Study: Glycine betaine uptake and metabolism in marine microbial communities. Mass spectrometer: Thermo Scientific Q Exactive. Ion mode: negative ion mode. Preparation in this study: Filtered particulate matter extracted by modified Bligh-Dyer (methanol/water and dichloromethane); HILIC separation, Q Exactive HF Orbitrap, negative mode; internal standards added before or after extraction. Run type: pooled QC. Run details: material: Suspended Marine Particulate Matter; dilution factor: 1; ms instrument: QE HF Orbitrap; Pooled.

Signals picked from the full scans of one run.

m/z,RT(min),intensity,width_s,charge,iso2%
82.040,10.05,3.5e5,10,-,-
130.040,10.05,3.4e5,9,-,-
171.067,10.05,3.0e5,19,-,-
163.062,10.05,2.9e5,22,-,-
134.035,10.05,2.9e5,10,-,-
186.078,10.05,2.8e5,5,-,-
61.027,10.05,2.6e5,13,-,-
107.024,10.05,2.4e5,10,-,-
159.067,10.05,2.2e5,12,-,-
124.051,10.05,2.2e5,12,-,-
177.077,10.05,2.0e5,10,-,-
111.055,10.05,1.8e5,12,-,-
147.067,10.05,1.7e5,19,-,-
202.073,10.05,1.6e5,9,-,-
198.078,10.05,1.4e5,9,-,-
121.040,10.05,1.2e5,8,-,-
149.046,10.05,1.2e5,14,-,-
122.035,10.06,2.9e5,7,-,-
116.933,10.08,1.8e5,28,-,-
182.031,10.08,1.6e5,11,-,-
198.956,10.08,9.8e4,17,-,-
256.237,10.09,1.2e5,11,-,-
71.013,10.11,6.6e5,16,-,-
61.005,10.11,1.8e5,20,-,-
227.998,10.11,1.5e5,16,-,-
101.023,10.11,1.0e5,14,-,-
129.018,10.12,6.1e5,12,-,-
81.045,10.12,2.4e5,14,-,-
82.029,10.14,3.7e5,9,-,-
150.066,10.14,3.4e5,10,-,-
61.027,10.14,3.1e5,46,-,-
123.055,10.14,2.5e5,13,-,-
85.028,10.14,2.1e5,18,-,-
95.024,10.14,2.0e5,10,-,-
110.035,10.14,1.9e5,9,-,-
222.915,10.16,1.8e5,52,-,-
188.954,10.17,1.2e5,12,-,-
346.872,10.20,2.3e5,33,-,-
102.055,10.20,1.8e5,49,-,-
61.003,10.22,4.2e5,24,-,-
89.023,10.23,1.1e5,7,-,-
141.001,10.23,8.0e4,9,-,-
203.092,10.25,1.3e5,15,-,-
133.051,10.25,1.1e5,9,-,-
133.984,10.26,1.1e5,8,-,-
60.870,10.28,6.2e5,11,-,-
60.956,10.28,1.9e5,15,-,-
227.995,10.31,2.0e5,17,-,-
134.981,10.31,1.4e5,17,-,-
256.236,10.31,1.3e5,16,-,-
138.019,10.34,6.8e4,9,-,-
164.035,10.35,1.1e5,10,-,-
114.935,10.37,3.8e5,22,-,-
61.998,10.37,1.8e5,7,-,-
167.057,10.37,1.1e5,13,-,-
125.899,10.39,2.7e5,23,-,-
272.924,10.40,1.2e5,13,-,-
127.896,10.40,1.0e5,8,-,-
214.081,10.42,2.1e5,32,-,-
73.028,10.42,1.8e5,40,-,-
199.170,10.42,1.3e5,17,-,-
117.018,10.42,1.2e5,10,-,-
198.956,10.42,1.0e5,6,-,-
175.062,10.43,1.8e5,6,-,-
60.973,10.43,1.6e5,8,-,-
129.091,10.43,1.5e5,55,-,-
122.966,10.43,9.4e4,19,-,-
65.013,10.45,1.5e5,7,-,-
99.019,10.45,1.3e5,11,-,-
101.023,10.46,1.3e5,27,-,-
141.001,10.46,1.2e5,9,-,-
111.019,10.46,1.0e5,5,-,-
181.071,10.49,5.8e5,10,-,-
164.035,10.49,7.8e4,9,-,-
275.063,10.51,1.2e5,10,-,-
173.081,10.54,2.5e5,14,-,-
65.013,10.55,4.3e5,10,-,-
68.013,10.55,3.4e5,7,-,-
110.035,10.55,2.2e5,11,-,-
95.024,10.55,1.7e5,13,-,-
61.998,10.57,1.8e5,15,-,-
171.138,10.58,1.4e5,16,-,-
214.933,10.60,1.4e5,58,-,-
134.981,10.60,1.1e5,10,-,-
210.059,10.62,2.3e5,20,-,-
188.954,10.62,1.6e5,22,-,-
91.029,10.63,6.2e5,6,-,-
118.040,10.63,3.7e5,4,-,-
130.040,10.63,3.3e5,9,-,-
60.979,10.63,2.5e5,8,-,-
133.051,10.63,2.3e5,9,-,-
159.067,10.63,2.3e5,15,-,-
87.019,10.63,9.5e4,7,-,-
120.056,10.65,4.9e5,4,-,-
171.067,10.65,4.6e5,9,-,-
148.051,10.65,4.4e5,6,-,-
157.051,10.65,4.3e5,5,-,-
121.051,10.65,4.2e5,11,-,-
283.265,10.65,4.2e5,114,-,-
136.051,10.65,4.1e5,5,-,-
134.035,10.65,3.6e5,11,-,-
105.045,10.65,3.4e5,20,-,-
186.078,10.65,3.3e5,4,-,-
122.035,10.65,3.0e5,3,-,-
147.067,10.65,2.3e5,9,-,-
81.045,10.65,2.3e5,6,-,-
124.051,10.65,1.7e5,17,-,-
114.019,10.65,1.5e5,19,-,-
89.023,10.65,1.0e5,12,-,-
339.904,10.68,2.4e5,10,-,-
141.001,10.68,1.0e5,9,-,-
280.906,10.69,1.3e5,8,-,-
95.979,10.71,6.3e5,20,-,-
134.960,10.71,2.8e5,22,-,-
201.077,10.71,1.2e5,6,-,-
117.018,10.71,1.1e5,8,-,-
92.049,10.72,2.0e5,13,-,-
61.017,10.72,2.0e5,11,-,-
96.976,10.74,4.2e5,17,-,-
173.957,10.74,2.9e5,11,-,-
227.995,10.74,1.8e5,19,-,-
150.937,10.74,1.0e5,6,-,-
114.935,10.75,2.7e5,5,-,-
232.925,10.75,2.5e5,7,-,-
174.954,10.75,2.2e5,11,-,-
80.011,10.75,1.6e5,49,-,-
210.931,10.75,1.4e5,9,-,-
97.040,10.75,1.4e5,5,-,-
125.035,10.75,1.3e5,9,-,-
133.984,10.75,1.1e5,14,-,-
208.934,10.77,3.9e5,10,-,-
194.905,10.78,3.9e5,19,-,-
237.124,10.78,1.9e5,30,-,-
249.970,10.78,1.6e5,182,-,-
155.946,10.78,1.2e5,7,-,-
195.906,10.78,1.1e5,7,-,-
166.022,10.78,9.5e4,6,-,-
165.040,10.80,9.0e4,8,-,-
125.010,10.81,2.0e5,10,-,-
138.019,10.83,1.0e5,15,-,-
117.928,10.83,8.6e4,14,-,-
145.051,10.85,6.1e5,7,-,-
61.017,10.85,1.9e5,4,-,-
126.002,10.86,3.7e5,14,-,-
174.077,10.86,2.0e5,12,-,-
79.956,10.86,2.0e5,11,-,-
74.024,10.86,1.5e5,20,-,-
228.070,10.86,1.2e5,10,-,-
114.019,10.88,1.3e5,11,-,-
187.062,10.88,1.3e5,6,-,-
199.170,10.88,8.6e4,23,-,-
78.918,10.89,1.6e5,25,-,-
101.023,10.89,1.4e5,14,-,-
198.078,10.89,1.2e5,6,-,-
85.028,10.89,1.1e5,17,-,-
227.990,10.91,1.4e5,17,-,-
61.027,10.92,3.1e5,29,-,-
293.176,10.92,9.9e4,7,-,-
214.081,10.94,1.4e5,20,-,-
117.018,10.95,1.2e5,21,-,-
130.027,10.95,1.1e5,11,-,-
60.958,10.97,1.8e5,6,-,-
61.009,10.98,1.7e5,10,-,-
125.035,11.00,7.8e4,6,-,-
237.124,11.01,1.3e5,10,-,-
111.055,11.03,2.0e5,12,-,-
110.035,11.03,1.4e5,21,-,-
114.019,11.03,1.1e5,5,-,-
222.915,11.04,2.0e5,13,-,-
198.078,11.04,1.7e5,6,-,-
137.035,11.04,1.2e5,21,-,-
254.698,11.04,1.1e5,5,-,-
112.985,11.07,1.1e5,6,-,-
130.040,11.09,3.8e5,6,-,-
131.035,11.09,3.8e5,11,-,-
189.077,11.09,2.0e5,12,-,-
345.131,11.09,1.9e5,13,-,-
116.933,11.09,1.6e5,20,-,-
162.067,11.09,1.6e5,29,-,-
190.073,11.09,9.9e4,12,-,-
133.984,11.11,1.6e5,47,-,-
118.040,11.12,5.0e5,7,-,-
80.011,11.12,1.9e5,40,-,-
147.067,11.12,1.8e5,15,-,-
173.046,11.12,1.6e5,13,-,-
174.974,11.14,7.2e4,8,-,-
172.976,11.15,2.8e5,43,-,-
61.017,11.17,2.2e5,11,-,-
272.925,11.17,2.0e5,17,-,-
213.073,11.17,1.9e5,11,-,-
256.911,11.17,9.2e4,6,-,-
88.003,11.18,1.3e5,28,-,-
198.956,11.18,1.2e5,15,-,-
61.027,11.20,1.7e5,6,-,-
246.930,11.21,1.7e5,27,-,-
146.024,11.21,1.2e5,17,-,-
253.903,11.21,9.6e4,7,-,-
61.002,11.24,6.5e5,5,-,-
91.058,11.27,4.8e5,6,-,-
188.954,11.27,2.1e5,22,-,-
117.018,11.27,1.4e5,5,-,-
61.027,11.29,3.3e5,13,-,-
227.992,11.30,2.2e5,42,-,-
134.981,11.30,1.9e5,17,-,-
312.130,11.30,1.8e5,13,-,-
191.056,11.30,1.3e5,9,-,-
237.125,11.30,9.7e4,28,-,-
91.058,11.32,4.4e5,8,-,-
88.039,11.32,1.9e5,17,-,-
210.059,11.32,1.7e5,50,-,-
124.051,11.32,1.6e5,9,-,-
78.918,11.32,1.3e5,7,-,-
96.008,11.32,1.0e5,5,-,-
65.013,11.34,5.9e5,5,-,-
163.062,11.34,5.3e5,5,-,-
130.040,11.34,4.6e5,5,-,-
136.051,11.34,4.4e5,4,-,-
131.035,11.34,4.4e5,4,-,-
121.051,11.34,3.8e5,6,-,-
148.051,11.34,3.5e5,5,-,-
134.035,11.34,3.4e5,5,-,-
105.045,11.34,3.3e5,5,-,-
90.009,11.34,2.8e5,4,-,-
122.035,11.34,2.7e5,8,-,-
123.055,11.34,2.6e5,10,-,-
159.067,11.34,2.4e5,5,-,-
147.067,11.34,2.4e5,6,-,-
187.061,11.34,2.0e5,16,-,-
95.024,11.34,2.0e5,15,-,-
162.066,11.34,1.9e5,6,-,-
97.040,11.34,1.7e5,7,-,-
138.066,11.34,1.5e5,10,-,-
99.019,11.34,1.4e5,7,-,-
125.035,11.34,1.2e5,11,-,-
256.947,11.34,1.2e5,20,-,-
133.051,11.35,2.6e5,8,-,-
107.024,11.35,2.2e5,4,-,-
87.008,11.35,1.9e5,83,-,-
111.055,11.35,1.8e5,9,-,-
85.028,11.35,1.1e5,12,-,-
280.906,11.37,2.2e5,21,-,-
214.933,11.37,2.0e5,56,-,-
105.935,11.37,1.2e5,23,-,-
60.967,11.38,4.4e5,13,-,-
243.099,11.38,1.9e5,10,-,-
61.017,11.40,4.5e5,14,-,-
74.023,11.40,1.5e5,16,-,-
60.967,11.41,3.1e5,13,-,-
115.039,11.41,1.8e5,28,-,-
155.058,11.43,4.8e5,19,-,-
61.003,11.44,2.6e5,14,-,-
141.000,11.44,1.7e5,29,-,-
78.918,11.44,1.5e5,12,-,-
99.019,11.44,1.1e5,6,-,-
216.089,11.44,1.0e5,8,-,-
87.019,11.44,9.5e4,10,-,-
60.957,11.46,3.1e5,22,-,-
162.066,11.46,1.8e5,6,-,-
61.010,11.47,1.5e5,12,-,-
114.935,11.50,2.5e5,13,-,-
214.080,11.50,2.0e5,18,-,-
117.018,11.50,8.7e4,4,-,-
61.027,11.52,3.0e5,32,-,-
61.036,11.53,4.0e5,24,-,-
198.956,11.53,1.1e5,15,-,-
346.872,11.55,1.2e5,21,-,-
68.013,11.58,5.3e5,13,-,-
92.024,11.58,4.6e5,6,-,-
111.055,11.58,2.1e5,6,-,-
272.925,11.58,1.8e5,45,-,-
265.911,11.58,1.4e5,9,-,-
65.013,11.60,6.1e5,7,-,-
82.029,11.60,4.1e5,6,-,-
123.055,11.60,3.5e5,5,-,-
131.035,11.60,3.4e5,12,-,-
122.035,11.60,3.1e5,6,-,-
74.023,11.60,1.9e5,5,-,-
114.019,11.60,1.4e5,24,-,-
96.008,11.60,1.3e5,4,-,-
128.034,11.60,8.9e4,7,-,-
112.985,11.60,8.2e4,13,-,-
116.933,11.61,1.4e5,12,-,-
205.159,11.63,2.5e5,131,-,-
144.056,11.63,1.8e5,7,-,-
63.999,11.63,1.5e5,6,-,-
256.096,11.64,1.4e5,13,-,-
101.023,11.64,1.3e5,18,-,-
171.006,11.66,4.9e5,11,-,-
318.096,11.66,4.0e5,11,-,-
134.981,11.66,1.4e5,36,-,-
61.004,11.67,3.4e5,10,-,-
199.170,11.67,1.1e5,10,-,-
163.062,11.69,5.3e5,10,-,-
150.066,11.69,5.0e5,10,-,-
81.045,11.69,4.6e5,12,-,-
157.051,11.69,4.3e5,10,-,-
138.066,11.69,3.3e5,20,-,-
147.067,11.69,3.1e5,10,-,-
60.967,11.69,2.8e5,11,-,-
177.078,11.69,2.1e5,11,-,-
99.019,11.69,2.0e5,17,-,-
145.061,11.70,4.0e5,10,-,-
280.104,11.70,1.8e5,9,-,-
256.947,11.70,1.1e5,13,-,-
238.949,11.72,1.9e5,33,-,-
331.115,11.75,3.0e5,12,-,-
171.067,11.77,6.3e5,6,-,-
134.035,11.77,6.2e5,5,-,-
122.035,11.77,5.5e5,6,-,-
123.055,11.77,5.1e5,5,-,-
133.051,11.77,4.8e5,8,-,-
175.062,11.77,4.7e5,5,-,-
110.035,11.77,4.7e5,6,-,-
186.078,11.77,4.4e5,5,-,-
82.040,11.77,4.1e5,19,-,-
95.024,11.77,3.6e5,9,-,-
189.078,11.77,3.3e5,12,-,-
65.997,11.77,3.3e5,8,-,-
146.072,11.77,2.8e5,12,-,-
173.046,11.77,2.6e5,20,-,-
161.045,11.77,1.6e5,17,-,-
348.870,11.77,1.5e5,9,-,-
78.918,11.77,1.3e5,13,-,-
112.998,11.77,1.0e5,6,-,-
60.979,11.78,2.7e5,16,-,-
287.125,11.80,1.7e5,6,-,-
61.003,11.81,2.9e5,6,-,-
63.999,11.81,1.4e5,5,-,-
87.008,11.83,1.3e5,30,-,-
171.138,11.85,1.5e5,19,-,-
138.019,11.85,1.2e5,7,-,-
198.956,11.85,1.0e5,15,-,-
105.935,11.86,1.5e5,40,-,-
61.999,11.88,2.0e5,5,-,-
375.131,11.88,2.0e5,11,-,-
187.062,11.88,1.4e5,7,-,-
352.146,11.89,4.6e5,13,-,-
341.109,11.89,3.5e5,12,-,-
227.990,11.89,2.1e5,42,-,-
116.933,11.89,1.3e5,12,-,-
389.126,11.89,1.2e5,8,-,-
222.915,11.89,1.1e5,18,-,-
137.940,11.89,9.6e4,6,-,-
211.037,11.91,3.5e5,12,-,-
416.145,11.91,2.1e5,9,-,-
144.056,11.91,1.4e5,8,-,-
375.119,11.92,2.2e5,11,-,-
95.979,11.92,1.2e5,9,-,-
135.944,11.94,2.6e5,28,-,-
215.074,11.99,2.4e5,38,-,-
346.056,11.99,2.1e5,12,-,-
112.998,11.99,1.3e5,14,-,-
101.023,11.99,1.2e5,17,-,-
138.019,12.00,1.3e5,18,-,-
147.029,12.02,1.2e5,10,-,-
60.967,12.03,3.8e5,8,-,-
139.031,12.03,1.3e5,7,-,-
80.916,12.03,1.3e5,7,-,-
61.002,12.05,6.1e5,8,-,-
352.045,12.05,2.1e5,13,-,-
136.051,12.08,6.6e5,5,-,-
68.013,12.08,6.5e5,12,-,-
122.035,12.08,6.3e5,6,-,-
120.056,12.08,6.3e5,6,-,-
118.040,12.08,6.2e5,6,-,-
134.035,12.08,6.2e5,6,-,-
157.051,12.08,6.0e5,7,-,-
82.040,12.08,5.2e5,4,-,-
159.067,12.08,5.1e5,13,-,-
171.067,12.08,4.7e5,16,-,-
90.009,12.08,4.4e5,7,-,-
162.067,12.08,4.2e5,5,-,-
123.055,12.08,4.2e5,7,-,-
189.078,12.08,3.7e5,6,-,-
95.024,12.08,3.7e5,12,-,-
108.019,12.08,3.6e5,8,-,-
150.067,12.08,3.5e5,14,-,-
149.046,12.08,3.3e5,7,-,-
111.055,12.08,3.1e5,7,-,-
172.062,12.08,2.9e5,11,-,-
99.019,12.08,2.9e5,9,-,-
144.056,12.08,2.5e5,6,-,-
198.078,12.08,2.3e5,7,-,-
134.071,12.08,1.8e5,10,-,-
210.078,12.08,1.5e5,8,-,-
259.994,12.11,8.2e4,7,-,-
102.055,12.14,4.4e5,13,-,-
226.018,12.14,1.8e5,17,-,-
74.024,12.14,1.8e5,24,-,-
202.003,12.16,1.6e5,12,-,-
339.037,12.16,1.1e5,7,-,-
128.034,12.17,5.1e5,12,-,-
186.025,12.17,3.5e5,11,-,-
194.996,12.17,1.5e5,6,-,-
256.236,12.17,9.2e4,13,-,-
61.004,12.19,3.6e5,11,-,-
168.027,12.19,2.9e5,13,-,-
80.916,12.19,1.4e5,7,-,-
161.045,12.20,2.9e5,19,-,-
114.019,12.20,1.3e5,35,-,-
